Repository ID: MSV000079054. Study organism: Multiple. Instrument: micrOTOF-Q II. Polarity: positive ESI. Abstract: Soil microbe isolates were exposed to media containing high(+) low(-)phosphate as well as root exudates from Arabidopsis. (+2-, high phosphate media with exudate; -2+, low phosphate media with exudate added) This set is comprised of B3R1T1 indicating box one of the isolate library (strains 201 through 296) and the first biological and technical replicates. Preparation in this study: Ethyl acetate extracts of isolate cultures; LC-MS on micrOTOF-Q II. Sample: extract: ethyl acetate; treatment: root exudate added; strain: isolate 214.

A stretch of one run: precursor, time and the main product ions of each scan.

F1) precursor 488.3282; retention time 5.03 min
- 488.329 (100)
- 485.296 (23)
- 484.302 (23)
- 413.264 (9)
- 333.154 (8)
- 483.270 (6)
- 447.327 (6)
- 485.483 (6)
- 486.531 (6)
- 443.287 (5)

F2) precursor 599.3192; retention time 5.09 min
- 599.326 (100)
- 136.109 (2)
- 597.602 (1)
- 311.295 (1)
- 322.868 (1)
- 596.575 (1)
- 340.349 (1)
- 545.725 (1)
- 312.309 (1)
- 597.399 (1)
- 205.003 (1)
- 421.292 (1)

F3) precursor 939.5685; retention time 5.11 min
- 481.284 (100)
- 601.341 (29)
- 482.282 (25)
- 602.333 (19)
- 362.246 (8)
- 483.296 (8)
- 599.325 (7)
- 603.332 (6)
- 936.887 (5)
- 480.800 (5)
- 434.818 (5)
- 935.964 (4)

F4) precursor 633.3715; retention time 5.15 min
- 150.124 (100)
- 601.355 (18)
- 630.435 (9)
- 591.479 (9)
- 158.968 (9)
- 328.173 (7)
- 631.466 (7)
- 590.310 (5)

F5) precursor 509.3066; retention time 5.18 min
- 465.312 (100)
- 300.013 (36)
- 249.315 (30)
- 507.343 (27)
- 466.315 (26)
- 140.147 (23)
- 439.295 (23)
- 483.313 (22)
- 506.367 (20)
- 337.093 (19)
- 470.382 (18)

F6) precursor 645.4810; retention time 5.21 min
- 601.339 (100)
- 602.357 (53)
- 642.410 (47)
- 150.125 (43)
- 642.915 (41)
- 605.501 (40)
- 643.497 (24)

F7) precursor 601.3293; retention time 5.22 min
- 328.166 (100)
- 329.168 (33)
- 599.335 (11)
- 150.125 (4)

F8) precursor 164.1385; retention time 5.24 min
- 164.142 (100)
- 149.116 (33)
- 135.100 (13)
- 134.094 (10)
- 148.105 (7)
- 162.138 (5)

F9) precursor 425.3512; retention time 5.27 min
- 425.357 (100)
- 423.325 (10)
- 360.855 (6)
- 342.837 (2)
- 222.912 (2)
- 240.916 (2)

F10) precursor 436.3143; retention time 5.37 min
- 380.261 (100)
- 388.362 (31)
- 433.354 (28)
- 434.374 (23)
- 364.248 (20)

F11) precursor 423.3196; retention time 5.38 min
- 423.324 (100)
- 240.918 (9)
- 357.271 (9)
- 222.908 (8)
- 360.857 (7)
- 420.325 (6)
- 421.352 (4)

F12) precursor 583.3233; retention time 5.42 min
- 497.277 (100)
- 539.324 (64)
- 498.283 (59)
- 540.330 (35)
- 441.224 (23)
- 499.290 (10)
- 442.223 (9)
- 515.293 (9)
- 386.806 (6)
- 311.280 (6)
- 308.893 (5)

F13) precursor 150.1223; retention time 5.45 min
- 150.126 (100)
- 135.100 (40)
- 134.093 (8)
- 136.101 (4)

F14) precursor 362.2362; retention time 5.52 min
- 362.241 (100)
- 359.314 (28)
- 158.965 (11)
- 358.312 (10)
- 360.320 (8)
- 226.955 (5)
- 300.894 (4)

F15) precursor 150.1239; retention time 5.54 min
- 150.125 (100)
- 135.100 (59)
- 134.092 (11)
- 136.104 (7)

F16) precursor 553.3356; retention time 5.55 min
- 550.629 (100)
- 497.280 (70)
- 551.631 (58)
- 498.284 (16)
- 441.217 (14)
- 298.346 (7)

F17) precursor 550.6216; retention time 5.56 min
- 550.627 (100)
- 497.279 (15)
- 298.346 (4)
- 441.218 (3)
- 498.280 (2)
- 299.348 (2)

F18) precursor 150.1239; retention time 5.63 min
- 150.126 (100)
- 135.102 (48)
- 134.094 (9)
- 136.104 (7)
- 120.077 (3)

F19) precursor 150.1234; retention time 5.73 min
- 150.125 (100)
- 135.101 (50)
- 134.093 (10)
- 136.103 (5)

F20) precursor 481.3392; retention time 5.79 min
- 313.178 (100)
- 263.198 (81)

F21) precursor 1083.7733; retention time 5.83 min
- 313.184 (100)
- 553.394 (99)
- 554.394 (24)
- 314.187 (12)
- 555.394 (7)

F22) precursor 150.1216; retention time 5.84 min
- 150.125 (100)
- 135.100 (45)
- 134.092 (13)
- 136.103 (6)
- 120.073 (2)

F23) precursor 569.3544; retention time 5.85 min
- 401.197 (100)
- 226.953 (40)
- 329.188 (39)
- 567.489 (38)
- 322.874 (32)
- 527.420 (25)
- 158.968 (25)
- 402.200 (25)
- 305.203 (23)

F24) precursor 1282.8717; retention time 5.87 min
- 1222.889 (100)
- 556.477 (65)
- 528.478 (62)
- 1223.899 (59)
- 639.510 (56)
- 785.612 (50)
- 710.553 (47)
- 657.518 (46)
- 1216.784 (39)
- 248.177 (38)
- 1224.904 (36)
- 711.539 (35)
- 803.621 (35)
- 728.568 (29)
- 553.390 (28)
- 658.527 (25)
- 786.615 (25)
- 173.093 (24)
- 313.188 (23)
- 640.522 (21)
- 529.485 (21)
- 951.727 (21)

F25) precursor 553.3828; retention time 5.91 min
- 550.626 (100)
- 313.180 (86)
- 551.629 (58)
- 553.389 (26)
- 314.183 (15)
- 298.351 (5)
- 263.198 (5)
- 315.179 (4)

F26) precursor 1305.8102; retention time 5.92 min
- 1305.821 (100)
- 1145.759 (5)
- 1127.763 (4)
- 1301.952 (4)
- 829.642 (4)
- 946.972 (3)
- 1155.751 (3)
- 489.243 (3)
- 1039.200 (3)
- 1159.785 (3)
- 1249.889 (3)
- 736.568 (3)
- 883.768 (3)
- 1128.766 (2)
- 1147.730 (2)
- 638.496 (2)
- 490.228 (2)
- 1303.827 (2)
- 606.782 (2)

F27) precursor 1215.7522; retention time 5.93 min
- 1215.761 (100)
- 1213.741 (64)
- 553.382 (18)
- 937.559 (15)
- 704.421 (15)
- 703.408 (12)
- 1117.643 (12)
- 1132.658 (9)
- 1211.754 (9)
- 993.575 (9)
- 733.438 (8)
- 226.941 (7)
- 701.391 (7)
- 919.542 (7)
- 301.180 (6)
- 1118.677 (6)
- 259.159 (5)
- 899.581 (5)
- 1212.745 (5)
- 980.574 (5)
- 1134.723 (5)
- 1196.746 (5)

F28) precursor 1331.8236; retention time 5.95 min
- 1331.838 (100)
- 778.379 (4)
- 1103.308 (4)
- 430.922 (4)
- 1153.744 (3)
- 493.290 (3)
- 1019.721 (3)
- 1172.754 (3)
- 703.488 (3)
- 1171.764 (3)
- 1154.751 (2)
- 1185.769 (2)
- 1157.735 (2)
- 908.630 (2)

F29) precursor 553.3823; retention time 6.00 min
- 550.629 (100)
- 551.632 (58)
- 313.184 (15)
- 312.179 (10)
- 298.348 (9)

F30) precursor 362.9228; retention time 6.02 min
- 158.962 (100)
- 344.230 (37)
- 226.945 (29)

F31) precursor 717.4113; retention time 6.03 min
- 497.281 (100)
- 498.277 (29)
- 605.306 (18)
- 441.219 (14)
- 717.416 (11)
- 226.952 (9)
- 330.894 (9)
- 661.365 (9)
- 442.222 (9)
- 673.447 (8)
- 386.819 (8)
- 613.389 (8)
- 348.888 (7)
- 423.868 (7)
- 581.439 (7)
- 280.902 (7)
- 499.284 (6)
- 674.446 (5)
- 382.873 (5)
- 404.806 (5)

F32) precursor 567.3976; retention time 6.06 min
- 327.196 (100)
- 313.181 (89)
- 328.200 (20)
- 226.952 (15)
- 314.184 (11)
- 315.184 (9)
- 390.866 (7)
- 263.198 (7)
- 158.963 (7)
- 565.411 (5)

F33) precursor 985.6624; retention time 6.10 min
- 343.185 (100)
- 633.309 (67)
- 941.654 (63)
- 589.283 (50)
- 942.649 (41)
- 811.591 (30)
- 459.222 (29)
- 344.190 (27)
- 400.204 (23)
- 812.592 (21)
- 444.231 (20)
- 591.302 (20)
- 571.276 (18)
- 767.565 (17)
- 634.307 (16)
- 637.488 (15)
- 615.300 (15)
- 708.520 (13)
- 967.670 (12)
- 665.489 (12)
- 415.197 (12)
- 664.502 (12)

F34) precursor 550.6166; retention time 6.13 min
- 298.348 (100)
- 313.184 (83)
- 507.364 (44)
- 296.326 (24)
- 314.189 (19)
- 509.394 (17)
- 299.357 (14)
- 537.272 (13)
- 547.437 (13)
- 263.202 (12)
- 379.929 (12)

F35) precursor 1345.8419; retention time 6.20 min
- 1167.782 (100)
- 792.402 (79)
- 1185.802 (78)
- 489.230 (71)
- 853.575 (71)
- 430.923 (67)
- 1127.744 (63)
- 1128.773 (59)
- 1186.815 (52)
- 1120.097 (48)
- 764.385 (40)
- 1145.757 (40)

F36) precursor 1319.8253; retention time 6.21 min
- 1319.844 (100)
- 1315.859 (12)
- 1317.851 (10)
- 1159.782 (7)
- 1141.781 (7)
- 1316.885 (6)
- 629.369 (4)
- 1160.790 (4)
- 1142.776 (4)
- 1000.704 (3)
- 1161.779 (3)
- 226.955 (3)

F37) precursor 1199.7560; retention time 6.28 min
- 1199.766 (100)
- 1197.752 (27)
- 921.577 (7)
- 219.173 (5)
- 922.587 (4)
- 259.168 (2)
- 919.557 (2)
- 899.594 (2)
- 897.580 (2)
- 900.598 (2)
- 923.593 (1)
- 898.589 (1)
- 920.570 (1)

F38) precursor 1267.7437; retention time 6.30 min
- 1199.771 (100)
- 1200.777 (60)
- 1197.751 (53)
- 1198.767 (43)
- 1201.786 (25)
- 1195.750 (15)
- 1196.750 (9)
- 921.576 (8)
- 1202.783 (6)
- 898.589 (4)

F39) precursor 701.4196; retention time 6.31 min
- 701.428 (100)
- 226.952 (13)
- 629.339 (5)
- 617.382 (4)
- 698.988 (3)
- 485.592 (3)
- 645.366 (3)
- 158.965 (2)
- 630.342 (2)

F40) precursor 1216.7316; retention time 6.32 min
- 1213.725 (100)
- 1214.735 (77)
- 226.951 (33)
- 1159.713 (32)
- 1212.696 (29)
- 1103.610 (29)
- 219.097 (28)
- 985.241 (28)
- 1158.691 (25)
- 556.837 (24)
- 1160.710 (22)

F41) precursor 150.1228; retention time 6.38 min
- 150.125 (100)
- 135.100 (48)
- 134.093 (13)
- 136.103 (7)

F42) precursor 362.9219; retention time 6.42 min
- 158.962 (100)
- 226.957 (21)

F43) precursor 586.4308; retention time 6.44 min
- 474.310 (100)
- 315.186 (58)
- 583.435 (41)
- 343.218 (37)
- 150.127 (32)
- 531.374 (30)
- 313.191 (29)
- 362.187 (25)
- 530.372 (25)
- 418.257 (24)
- 584.458 (20)
- 341.211 (18)
- 316.185 (17)
- 475.314 (17)
- 314.183 (16)
- 306.111 (14)
- 582.450 (14)
- 291.235 (13)
- 342.225 (13)
- 419.250 (12)
- 263.208 (11)

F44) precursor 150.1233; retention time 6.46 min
- 150.126 (100)
- 135.101 (44)
- 134.093 (10)
- 136.104 (7)

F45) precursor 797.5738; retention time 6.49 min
- 797.583 (100)
- 150.124 (9)
- 723.556 (3)
- 793.995 (3)

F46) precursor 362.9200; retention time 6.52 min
- 158.960 (100)
- 226.943 (86)

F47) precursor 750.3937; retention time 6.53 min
- 709.382 (100)
- 710.386 (57)
- 711.385 (51)
- 693.347 (27)
- 712.376 (24)
- 695.350 (18)
- 694.344 (14)
- 654.317 (4)

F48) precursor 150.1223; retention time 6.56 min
- 150.125 (100)
- 135.100 (42)
- 134.092 (11)
- 136.104 (6)

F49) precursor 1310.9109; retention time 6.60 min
- 1310.930 (100)
- 1250.909 (24)
- 1251.907 (14)
- 1252.910 (6)
- 785.604 (3)
- 1082.813 (2)
- 639.508 (2)
- 980.752 (2)
- 787.632 (2)
- 1253.927 (2)
- 1022.803 (2)
- 564.293 (2)
- 556.479 (2)
- 1083.831 (2)
- 528.480 (2)
- 664.354 (2)
- 979.744 (2)
- 1154.854 (1)
- 603.341 (1)
- 1023.792 (1)
- 550.486 (1)
- 712.396 (1)

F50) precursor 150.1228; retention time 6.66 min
- 150.125 (100)
- 135.101 (56)
- 134.093 (10)
- 136.101 (8)
- 120.075 (3)

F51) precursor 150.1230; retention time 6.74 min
- 150.124 (100)
- 135.100 (47)
- 134.091 (12)
- 136.104 (8)
- 120.075 (3)

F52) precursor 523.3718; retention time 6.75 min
- 521.440 (100)
- 521.219 (71)
- 520.280 (69)
- 287.168 (64)
- 369.213 (62)
- 483.420 (61)
- 355.199 (57)
- 481.366 (51)
- 508.378 (49)
- 482.401 (44)

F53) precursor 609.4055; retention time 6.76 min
- 609.413 (100)
- 567.453 (6)

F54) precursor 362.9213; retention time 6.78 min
- 158.959 (100)
- 226.947 (41)

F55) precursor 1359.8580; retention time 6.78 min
- 1359.873 (100)
- 1199.795 (5)
- 430.909 (4)
- 517.270 (3)
- 902.647 (3)
- 362.919 (3)

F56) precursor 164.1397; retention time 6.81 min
- 164.142 (100)
- 135.099 (36)
- 149.115 (24)
- 134.096 (22)
- 150.119 (8)
- 148.107 (6)

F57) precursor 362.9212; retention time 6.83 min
- 226.949 (100)
- 158.963 (60)
- 361.357 (47)

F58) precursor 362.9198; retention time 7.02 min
- 158.956 (100)
- 226.948 (25)

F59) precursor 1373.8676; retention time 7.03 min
- 1213.823 (100)
- 503.254 (77)
- 765.392 (56)
- 1214.823 (48)
- 1155.751 (44)
- 1215.809 (42)
- 764.365 (41)
- 1196.804 (39)
- 893.629 (39)
- 1195.806 (37)
- 1197.801 (36)
- 1156.768 (35)
- 924.643 (32)
- 936.666 (32)
- 865.621 (29)
- 657.531 (28)
- 820.388 (25)
- 1174.775 (23)
- 517.272 (20)
- 611.536 (20)
- 937.661 (20)
- 859.649 (19)

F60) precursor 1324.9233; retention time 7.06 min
- 1324.938 (100)
- 1265.916 (19)
- 1264.913 (17)
- 1266.910 (8)
- 738.579 (3)
- 980.741 (2)
- 556.508 (2)
- 1096.811 (2)
- 832.684 (2)
- 555.207 (2)
- 584.522 (2)
- 814.668 (2)
- 994.733 (2)
- 1082.800 (1)
- 685.543 (1)
- 1022.798 (1)
- 564.299 (1)
- 1167.860 (1)
- 1011.766 (1)
- 1267.941 (1)

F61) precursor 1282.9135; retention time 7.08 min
- 1282.931 (100)
- 1238.917 (5)
- 635.383 (4)
- 800.655 (3)
- 977.691 (3)
- 642.538 (3)
- 998.728 (3)
- 1239.907 (2)
- 1112.833 (2)
- 566.893 (2)
- 1028.033 (2)
- 1102.823 (2)
- 1111.830 (2)
- 969.754 (2)
- 536.306 (2)
- 362.929 (2)
- 1041.821 (2)
- 1139.845 (1)

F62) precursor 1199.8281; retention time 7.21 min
- 537.398 (100)
- 685.440 (50)
- 538.401 (30)
- 686.440 (21)
- 539.396 (7)

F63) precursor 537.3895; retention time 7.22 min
- 537.395 (100)
- 369.207 (1)
